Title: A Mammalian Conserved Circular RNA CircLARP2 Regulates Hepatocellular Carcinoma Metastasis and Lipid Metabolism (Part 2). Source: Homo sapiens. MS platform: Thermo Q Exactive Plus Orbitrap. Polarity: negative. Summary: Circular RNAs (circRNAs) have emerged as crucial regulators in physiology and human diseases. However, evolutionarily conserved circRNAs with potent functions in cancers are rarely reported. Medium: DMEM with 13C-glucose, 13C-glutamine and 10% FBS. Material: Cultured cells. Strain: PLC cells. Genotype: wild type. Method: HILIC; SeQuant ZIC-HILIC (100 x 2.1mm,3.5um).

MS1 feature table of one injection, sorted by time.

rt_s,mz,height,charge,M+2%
36,320.041,2.0e5,-,-
36,189.989,1.9e5,-,-
36,191.011,1.8e5,-,-
36,126.003,1.8e5,-,-
36,260.998,1.7e5,-,-
37,172.842,7.6e5,-,-
37,214.048,7.4e5,-,-
37,452.079,7.1e5,1,-
37,245.090,5.9e5,-,-
37,245.043,5.4e5,-,-
37,130.042,5.3e5,-,-
37,108.902,4.4e5,-,-
37,110.899,4.1e5,-,-
37,104.063,3.9e5,-,-
37,252.067,3.5e5,-,-
37,248.053,3.4e5,-,-
37,243.042,3.4e5,-,-
37,248.974,2.6e5,-,-
37,192.999,2.5e5,-,-
37,208.008,2.4e5,-,-
37,298.059,2.2e5,-,-
37,323.107,2.1e5,-,-
37,333.059,1.1e6,-,-
37,105.066,1.1e6,-,-
37,136.054,1.1e6,-,-
37,102.056,4.7e5,-,-
37,170.024,4.0e5,-,-
37,195.051,4.0e5,-,-
37,266.083,3.7e5,-,-
37,258.066,3.3e5,-,-
37,297.079,2.0e5,-,-
37,201.071,2.0e5,-,-
37,324.111,1.9e5,-,-
37,154.027,1.7e5,-,-
37,264.086,1.0e6,-,-
37,256.059,7.9e5,-,-
37,188.032,7.7e5,-,-
37,174.839,7.2e5,-,-
37,377.085,6.5e5,-,-
37,262.079,5.6e5,-,-
